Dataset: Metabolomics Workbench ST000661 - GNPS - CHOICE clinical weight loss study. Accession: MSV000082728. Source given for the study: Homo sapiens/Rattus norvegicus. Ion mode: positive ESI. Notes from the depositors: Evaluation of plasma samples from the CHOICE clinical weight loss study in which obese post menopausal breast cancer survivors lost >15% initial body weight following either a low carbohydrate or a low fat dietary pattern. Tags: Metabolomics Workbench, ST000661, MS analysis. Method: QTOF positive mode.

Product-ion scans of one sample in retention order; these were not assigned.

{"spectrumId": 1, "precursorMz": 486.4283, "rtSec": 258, "productMz": [121.104, 219.064, 468.346, 486.431], "i": [103, 116, 963, 999]}

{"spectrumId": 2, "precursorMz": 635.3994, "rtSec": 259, "productMz": [116.968, 134.977, 195.036, 297.156, 383.307, 440.982, 509.339, 523.356, 575.251, 575.307, 635.396], "i": [101, 41, 999, 61, 64, 74, 45, 46, 96, 308, 342]}

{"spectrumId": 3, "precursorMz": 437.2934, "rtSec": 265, "productMz": [59.062, 98.942, 195.032, 377.273, 377.313, 395.286, 437.291], "i": [41, 54, 122, 999, 52, 54, 84]}

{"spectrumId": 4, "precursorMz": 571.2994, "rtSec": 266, "productMz": [195.033, 201.043, 232.984, 377.060, 377.276, 511.218, 571.299], "i": [56, 76, 191, 117, 26, 272, 999]}

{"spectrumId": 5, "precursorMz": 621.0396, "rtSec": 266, "productMz": [146.873, 232.985, 324.908, 427.012, 445.021, 603.038, 621.039], "i": [90, 113, 196, 999, 156, 502, 741]}

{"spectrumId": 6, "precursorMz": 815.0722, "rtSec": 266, "productMz": [324.907, 427.013, 445.022, 603.029, 621.041, 797.058, 815.069], "i": [60, 654, 65, 999, 925, 828, 368]}

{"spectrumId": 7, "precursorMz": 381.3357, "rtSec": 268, "productMz": [83.088, 116.972, 149.024, 195.033, 251.160, 381.338], "i": [64, 50, 85, 254, 37, 999]}

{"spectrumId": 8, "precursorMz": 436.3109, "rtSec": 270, "productMz": [98.976, 153.054, 240.133, 281.173, 282.168, 309.204, 310.211, 324.224, 374.269, 376.287, 380.276, 394.297, 418.346, 436.310], "i": [28, 54, 41, 46, 29, 46, 31, 55, 98, 696, 46, 55, 33, 999]}

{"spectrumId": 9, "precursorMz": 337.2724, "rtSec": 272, "productMz": [59.062, 109.104, 195.032, 254.146, 277.027, 279.097, 303.309, 337.271], "i": [46, 63, 84, 193, 352, 353, 105, 999]}

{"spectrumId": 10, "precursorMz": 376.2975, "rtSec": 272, "productMz": [135.118, 182.195, 256.964, 335.037, 341.194, 359.270, 374.274], "i": [516, 999, 949, 542, 820, 281, 430]}

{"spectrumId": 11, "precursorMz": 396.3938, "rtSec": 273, "productMz": [57.073, 59.063, 101.060, 113.133, 149.022, 201.045, 249.080, 261.150, 267.093, 295.011, 336.062, 338.346, 379.213, 396.394], "i": [51, 999, 52, 44, 444, 73, 65, 108, 67, 124, 57, 85, 257, 154]}

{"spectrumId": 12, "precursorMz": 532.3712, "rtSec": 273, "productMz": [116.969, 195.035], "i": [106, 999]}

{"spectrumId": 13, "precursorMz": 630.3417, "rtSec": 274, "productMz": [163.114, 195.037, 196.042, 232.985, 293.003, 357.082, 570.311, 570.335], "i": [66, 75, 102, 376, 544, 138, 999, 402]}

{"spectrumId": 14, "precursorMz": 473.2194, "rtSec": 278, "productMz": [147.020, 147.118, 165.032, 195.037, 229.001, 305.128, 361.095, 361.193, 417.159, 417.256, 473.221], "i": [133, 55, 49, 65, 41, 52, 80, 168, 999, 60, 429]}

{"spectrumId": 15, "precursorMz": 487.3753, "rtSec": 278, "productMz": [146.875, 148.887, 203.030, 427.011, 469.363, 487.372], "i": [43, 57, 60, 521, 999, 895]}

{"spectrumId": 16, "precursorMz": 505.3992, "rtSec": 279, "productMz": [59.063, 59.077, 177.099, 193.124, 319.260, 399.380, 403.350, 417.369, 422.159, 427.370, 445.366, 445.383, 503.804, 505.399], "i": [223, 43, 15, 21, 13, 37, 30, 76, 23, 15, 71, 16, 18, 999]}

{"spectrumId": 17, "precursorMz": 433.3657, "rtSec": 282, "productMz": [116.966, 155.070, 237.083, 237.167, 321.026, 377.089], "i": [206, 999, 90, 45, 210, 171]}

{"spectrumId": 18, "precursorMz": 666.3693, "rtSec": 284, "productMz": [509.185, 565.247, 621.310, 666.367], "i": [138, 91, 999, 901]}

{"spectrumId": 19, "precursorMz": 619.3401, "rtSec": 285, "productMz": [509.174, 563.166], "i": [999, 263]}

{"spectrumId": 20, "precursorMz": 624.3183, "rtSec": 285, "productMz": [223.051, 224.055, 272.210, 273.213, 280.117, 281.121, 336.185, 337.185, 338.187, 435.157, 455.126, 456.133, 510.182, 511.192, 512.196, 567.253, 568.258, 624.319], "i": [22, 23, 25, 14, 16, 20, 27, 15, 14, 15, 45, 47, 22, 114, 187, 39, 152, 999]}

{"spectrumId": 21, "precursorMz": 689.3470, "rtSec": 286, "productMz": [69.048, 629.317, 647.336, 648.325, 689.348], "i": [187, 103, 16, 24, 999]}

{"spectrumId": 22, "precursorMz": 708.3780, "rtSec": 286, "productMz": [88.078, 277.131, 279.118, 377.106, 565.245, 621.311, 706.172, 708.378], "i": [87, 7, 8, 6, 16, 153, 12, 999]}

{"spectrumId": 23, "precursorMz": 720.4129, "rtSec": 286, "productMz": [100.114, 335.171, 347.155, 368.103, 391.139, 548.141, 604.200, 621.311, 621.350, 644.285, 659.244, 660.256, 718.004, 718.044, 720.418], "i": [133, 9, 7, 7, 7, 13, 12, 123, 12, 15, 6, 34, 10, 6, 999]}

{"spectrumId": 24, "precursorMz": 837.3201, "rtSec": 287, "productMz": [217.018, 643.292, 837.320], "i": [249, 895, 999]}

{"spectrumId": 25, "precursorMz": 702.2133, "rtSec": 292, "productMz": [147.066, 207.033, 223.065, 266.997, 281.052, 297.080, 315.093, 341.017, 355.069, 371.100, 389.100, 429.088, 445.124, 519.146, 667.174, 684.154, 702.210], "i": [27, 41, 124, 164, 110, 87, 68, 305, 583, 594, 34, 412, 438, 75, 260, 46, 999]}

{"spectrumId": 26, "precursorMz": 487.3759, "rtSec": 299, "productMz": [148.890, 165.091, 191.102, 195.037, 203.113, 232.982, 245.152, 319.147, 375.210, 399.366, 427.015, 427.330, 427.359, 431.261, 431.277, 445.371, 445.425, 469.360], "i": [71, 93, 60, 112, 83, 186, 68, 104, 362, 116, 496, 120, 105, 91, 91, 471, 123, 999]}

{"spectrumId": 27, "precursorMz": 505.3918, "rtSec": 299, "productMz": [59.063, 59.077, 137.059, 163.110, 167.069, 207.137, 399.352, 403.354, 417.377, 445.322, 445.386, 463.340, 505.392], "i": [101, 34, 69, 38, 19, 85, 59, 400, 90, 249, 62, 48, 999]}

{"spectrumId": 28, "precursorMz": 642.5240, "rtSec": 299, "productMz": [105.084, 195.035, 227.130, 313.268, 343.218, 351.254, 411.341, 467.377, 493.419, 505.345, 507.407, 582.321, 589.481, 589.508, 607.502, 607.532, 625.404, 642.522], "i": [105, 102, 153, 262, 110, 431, 271, 240, 132, 133, 250, 197, 810, 144, 292, 110, 986, 999]}

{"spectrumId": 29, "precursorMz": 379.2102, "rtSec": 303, "productMz": [71.094, 101.060, 116.972, 121.028, 149.022, 214.950, 379.215], "i": [44, 70, 57, 77, 999, 102, 102]}

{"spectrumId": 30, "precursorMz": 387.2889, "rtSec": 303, "productMz": [91.057, 114.951, 116.966, 129.069, 133.099, 173.128, 193.019, 193.059, 195.035, 327.076, 327.093, 369.043, 387.289], "i": [35, 59, 200, 56, 57, 32, 239, 60, 767, 67, 67, 272, 999]}

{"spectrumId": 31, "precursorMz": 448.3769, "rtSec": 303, "productMz": [59.066, 99.116, 139.042, 139.073, 164.107, 176.099, 181.048, 195.037, 204.131, 212.161, 215.025, 251.176, 310.306, 310.329, 373.402, 392.281, 430.392, 448.378], "i": [63, 55, 129, 125, 140, 73, 111, 93, 157, 80, 40, 130, 193, 48, 106, 326, 508, 999]}

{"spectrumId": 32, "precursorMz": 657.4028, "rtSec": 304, "productMz": [195.036, 592.371], "i": [999, 204]}

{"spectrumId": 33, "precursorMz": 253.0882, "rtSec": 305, "productMz": [59.064, 116.969, 134.979, 195.036, 253.087], "i": [469, 783, 72, 999, 80]}

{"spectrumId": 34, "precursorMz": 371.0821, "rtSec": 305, "productMz": [116.969, 134.979, 152.987, 184.856, 195.036, 232.984, 266.996, 268.949, 310.995, 329.007, 353.044], "i": [538, 63, 44, 59, 999, 51, 54, 132, 140, 304, 116]}

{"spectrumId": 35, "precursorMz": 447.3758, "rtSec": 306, "productMz": [59.065, 125.064, 139.037, 181.053, 191.134, 195.036, 247.176, 253.088, 307.183, 371.062, 377.305, 387.367, 401.329, 401.374, 429.325, 429.349, 429.375, 429.431], "i": [239, 242, 205, 210, 149, 579, 170, 193, 189, 364, 210, 399, 162, 298, 168, 168, 999, 336]}

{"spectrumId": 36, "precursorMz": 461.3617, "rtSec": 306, "productMz": [131.091, 153.054, 155.070, 165.091, 195.036, 391.312, 419.353, 426.391, 429.370, 443.348, 461.368], "i": [44, 433, 129, 49, 67, 57, 999, 79, 368, 61, 686]}

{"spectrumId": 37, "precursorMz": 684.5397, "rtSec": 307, "productMz": [184.074, 277.209, 339.289, 351.254, 367.243, 429.084, 437.372, 493.388, 493.414, 509.394, 517.435, 550.448, 615.504, 631.499, 633.512, 643.293, 666.498, 684.537], "i": [96, 60, 238, 166, 55, 59, 210, 96, 72, 97, 180, 51, 353, 90, 126, 146, 74, 999]}

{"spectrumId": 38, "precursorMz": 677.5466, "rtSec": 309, "productMz": [184.073, 185.077, 186.078, 505.348, 579.538, 617.176, 659.544, 677.550], "i": [350, 98, 49, 33, 53, 71, 25, 999]}

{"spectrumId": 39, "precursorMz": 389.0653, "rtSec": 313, "productMz": [116.968, 134.978, 195.036, 371.054, 389.066], "i": [333, 50, 999, 158, 50]}

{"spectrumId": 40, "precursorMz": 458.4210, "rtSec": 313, "productMz": [125.055, 129.058, 156.137, 174.149, 264.193, 325.308, 458.420], "i": [14, 11, 40, 207, 16, 119, 999]}

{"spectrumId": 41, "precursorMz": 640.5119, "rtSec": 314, "productMz": [195.035, 196.037, 293.209, 311.256, 311.280, 313.274, 367.249, 446.346, 465.366, 505.391, 571.471, 589.478, 605.477, 623.314, 623.489, 640.508], "i": [255, 55, 357, 160, 63, 325, 246, 96, 165, 138, 74, 125, 999, 103, 124, 804]}

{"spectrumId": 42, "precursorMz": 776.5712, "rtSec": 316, "productMz": [184.074, 540.468, 540.487, 593.448, 647.502, 647.539, 664.471, 717.449, 723.571, 724.530, 741.538, 742.549, 758.531, 758.566, 758.636, 759.520, 774.050, 776.577], "i": [122, 247, 65, 73, 44, 66, 98, 35, 47, 82, 77, 36, 48, 60, 108, 36, 36, 999]}

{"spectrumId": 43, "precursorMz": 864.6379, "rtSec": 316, "productMz": [201.163, 363.289, 387.297, 389.312, 593.449, 631.499, 724.547, 776.476, 776.507, 805.488, 805.515, 829.533, 829.571, 829.611, 846.530, 846.612, 847.525, 864.626], "i": [26, 70, 108, 103, 45, 61, 49, 68, 34, 156, 139, 70, 18, 34, 53, 107, 53, 999]}

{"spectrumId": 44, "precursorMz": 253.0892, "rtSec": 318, "productMz": [59.064, 114.951, 116.968, 134.979, 195.035, 253.089], "i": [437, 44, 787, 70, 999, 88]}

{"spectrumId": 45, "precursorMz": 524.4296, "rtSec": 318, "productMz": [227.167, 229.180, 261.225, 335.252, 337.278, 337.292, 415.354, 489.394, 507.404, 524.423], "i": [154, 143, 69, 91, 59, 79, 58, 999, 62, 180]}

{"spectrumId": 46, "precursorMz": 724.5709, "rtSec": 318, "productMz": [146.979, 519.506, 540.475, 541.477, 664.470, 665.471], "i": [45, 45, 99, 634, 68, 999]}

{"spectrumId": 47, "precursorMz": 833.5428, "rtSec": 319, "productMz": [179.108, 217.161, 219.173, 235.170, 362.164, 470.236, 564.338, 648.502, 648.529, 665.451, 686.371, 775.487, 782.513, 799.494, 799.571, 815.600, 824.467, 833.534], "i": [128, 85, 224, 145, 67, 67, 63, 148, 110, 69, 46, 49, 84, 88, 56, 184, 64, 999]}

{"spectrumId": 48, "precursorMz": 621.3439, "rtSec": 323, "productMz": [173.033, 223.052, 225.074, 232.986, 279.113, 324.917, 335.175, 337.190, 415.177, 427.010, 445.029, 453.126, 509.174, 509.196, 565.237, 603.032, 619.413, 621.346], "i": [18, 16, 22, 17, 16, 64, 19, 28, 64, 151, 20, 20, 56, 18, 45, 43, 16, 999]}

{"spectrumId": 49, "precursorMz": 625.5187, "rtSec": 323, "productMz": [116.969, 195.036, 339.290, 431.352, 625.521], "i": [64, 703, 107, 30, 999]}

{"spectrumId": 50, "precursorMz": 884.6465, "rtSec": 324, "productMz": [187.039, 283.020, 453.331, 454.339, 623.517, 690.294, 690.560, 699.533, 699.564, 824.465, 861.595, 866.610, 867.570, 881.819, 881.867, 882.120, 884.656], "i": [24, 13, 181, 215, 10, 19, 26, 122, 33, 9, 9, 39, 12, 19, 22, 9, 999]}

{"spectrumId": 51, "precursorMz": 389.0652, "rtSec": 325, "productMz": [116.968, 134.978, 195.036, 371.054, 389.066], "i": [320, 43, 999, 153, 46]}

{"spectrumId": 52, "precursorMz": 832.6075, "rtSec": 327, "productMz": [184.074, 361.277, 448.290, 517.373, 563.350, 629.481, 647.501, 649.512, 687.491, 732.498, 772.576, 779.576, 797.604, 814.593, 815.583], "i": [95, 49, 55, 104, 46, 147, 999, 174, 119, 53, 54, 145, 83, 390, 93]}

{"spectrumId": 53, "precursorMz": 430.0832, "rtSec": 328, "productMz": [137.099, 149.094, 163.113, 165.091, 166.094, 177.092, 191.107, 201.129, 205.123, 219.139, 233.155, 247.167, 303.230, 401.342, 402.352, 411.363, 412.356, 427.989], "i": [67, 89, 344, 999, 97, 132, 176, 86, 152, 108, 101, 73, 70, 77, 114, 99, 74, 63]}

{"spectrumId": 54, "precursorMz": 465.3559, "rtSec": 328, "productMz": [165.092, 195.039, 429.371, 430.375, 430.423, 432.360, 465.360], "i": [150, 53, 56, 999, 45, 279, 93]}

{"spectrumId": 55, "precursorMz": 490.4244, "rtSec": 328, "productMz": [59.065, 60.067, 385.315, 431.346], "i": [999, 117, 396, 523]}

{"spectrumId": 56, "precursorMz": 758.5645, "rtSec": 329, "productMz": [86.062, 167.076, 184.073, 184.088, 263.238, 341.311, 535.285, 573.470, 573.492, 573.524, 575.510, 575.532, 617.516, 617.541, 740.568, 741.551, 758.557], "i": [6, 8, 95, 13, 8, 9, 7, 18, 104, 7, 81, 11, 149, 19, 13, 13, 999]}

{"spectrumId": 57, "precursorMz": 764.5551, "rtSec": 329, "productMz": [293.213, 435.317, 437.318, 465.287, 573.487, 575.504, 579.530, 613.477, 631.498, 711.520, 713.537, 729.495, 729.520, 747.484, 747.518, 747.546, 764.567], "i": [73, 50, 30, 75, 34, 696, 148, 30, 136, 32, 35, 32, 57, 56, 56, 52, 999]}

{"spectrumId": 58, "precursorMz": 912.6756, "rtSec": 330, "productMz": [195.038, 231.186, 341.298, 411.308, 505.204, 507.228, 508.227, 615.475, 652.530, 652.549, 824.544, 827.536, 852.462, 865.910, 866.587, 894.719, 909.669], "i": [243, 397, 161, 705, 586, 196, 196, 647, 444, 857, 999, 500, 508, 256, 768, 520, 787]}

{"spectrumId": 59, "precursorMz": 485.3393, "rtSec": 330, "productMz": [59.064, 165.110, 467.351, 485.336], "i": [164, 78, 330, 999]}

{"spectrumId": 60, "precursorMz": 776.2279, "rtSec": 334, "productMz": [184.074, 207.033, 223.064, 266.998, 281.051, 297.082, 341.018, 355.070, 371.101, 389.114, 415.033, 429.087, 445.119, 503.105, 519.139, 725.170, 741.196, 776.231], "i": [30, 28, 59, 54, 169, 78, 135, 444, 416, 39, 37, 223, 265, 168, 67, 23, 166, 999]}

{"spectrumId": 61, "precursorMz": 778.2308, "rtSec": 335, "productMz": [281.051, 282.051, 283.049, 343.020, 355.071, 356.069, 357.066, 371.105, 372.102, 373.103, 429.085, 431.087, 445.118, 447.119, 504.107, 505.110, 743.195, 778.229], "i": [82, 63, 70, 61, 140, 70, 114, 92, 104, 149, 70, 92, 67, 128, 57, 139, 167, 999]}

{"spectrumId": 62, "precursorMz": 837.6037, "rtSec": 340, "productMz": [577.517, 651.538, 652.539, 779.538, 819.626], "i": [288, 87, 999, 74, 43]}

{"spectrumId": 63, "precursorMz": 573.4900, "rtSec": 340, "productMz": [151.150, 166.094, 195.032, 195.048, 219.138, 429.365, 430.372, 448.373, 448.395, 453.390, 527.424, 573.496], "i": [77, 215, 543, 219, 93, 531, 999, 221, 132, 400, 702, 389]}

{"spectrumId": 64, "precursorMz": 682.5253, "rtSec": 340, "productMz": [219.208, 243.208, 259.202, 277.213, 293.206, 322.220, 353.267, 355.283, 377.267, 409.260, 437.300, 577.446, 587.475, 605.442, 605.478, 647.487, 665.489, 682.525], "i": [52, 55, 42, 44, 157, 47, 236, 157, 51, 272, 55, 105, 64, 43, 161, 89, 113, 999]}

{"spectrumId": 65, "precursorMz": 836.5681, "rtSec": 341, "productMz": [651.533, 695.505, 778.536], "i": [999, 50, 78]}

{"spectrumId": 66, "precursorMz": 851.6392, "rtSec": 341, "productMz": [505.381, 506.393, 521.389, 522.403, 571.362, 590.475, 613.492, 628.464, 651.528, 676.486, 676.520, 764.459, 800.611, 833.540, 833.615, 833.635, 834.585, 851.638], "i": [34, 34, 34, 23, 24, 31, 37, 25, 51, 36, 26, 63, 36, 44, 22, 36, 22, 999]}

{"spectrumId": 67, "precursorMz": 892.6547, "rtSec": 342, "productMz": [184.073, 277.222, 293.210, 389.305, 475.278, 476.328, 547.395, 559.367, 575.371, 593.385, 615.529, 631.493, 832.532, 833.450, 839.617, 854.574, 874.647, 892.648], "i": [53, 27, 31, 61, 19, 19, 32, 53, 21, 29, 37, 46, 19, 46, 50, 19, 53, 999]}

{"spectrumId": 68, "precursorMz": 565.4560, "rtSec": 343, "productMz": [59.064, 116.969, 195.036, 268.948, 310.998, 329.006, 371.055, 429.373, 489.392, 505.428, 565.452], "i": [123, 86, 372, 49, 78, 132, 999, 115, 259, 56, 250]}

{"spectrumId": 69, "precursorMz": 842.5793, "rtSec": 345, "productMz": [59.064, 59.071, 184.073, 389.302, 491.334, 533.336, 559.406, 630.472, 632.500, 637.403, 725.555, 782.495, 789.582, 806.554, 806.595, 808.588, 824.586, 842.586], "i": [18, 9, 107, 33, 16, 11, 11, 12, 24, 18, 55, 27, 13, 27, 10, 94, 65, 999]}

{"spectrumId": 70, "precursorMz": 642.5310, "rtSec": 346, "productMz": [243.211, 259.203, 261.223, 313.273, 335.257, 351.253, 467.375, 507.403, 573.486, 573.507, 589.502, 591.499, 606.520, 607.504, 642.536], "i": [61, 47, 71, 215, 339, 182, 800, 999, 209, 46, 188, 256, 48, 96, 434]}

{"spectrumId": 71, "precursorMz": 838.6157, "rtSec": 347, "productMz": [184.073, 493.389, 653.549, 780.552, 780.604, 830.573, 838.624], "i": [329, 52, 199, 999, 56, 85, 724]}

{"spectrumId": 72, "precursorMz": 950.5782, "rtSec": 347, "productMz": [184.072, 756.554, 950.586], "i": [84, 999, 222]}

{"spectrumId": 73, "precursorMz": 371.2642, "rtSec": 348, "productMz": [93.067, 116.967, 118.980, 152.987, 162.946, 166.061, 180.953, 184.075, 195.037, 222.020, 222.029, 264.262, 268.945, 310.993, 329.008, 353.048, 362.258, 371.264], "i": [57, 357, 65, 74, 447, 57, 80, 60, 999, 66, 133, 217, 122, 367, 81, 140, 255, 801]}

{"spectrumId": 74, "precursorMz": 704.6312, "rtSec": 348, "productMz": [125.000, 184.074, 185.076, 686.568, 702.347], "i": [64, 999, 364, 83, 60]}
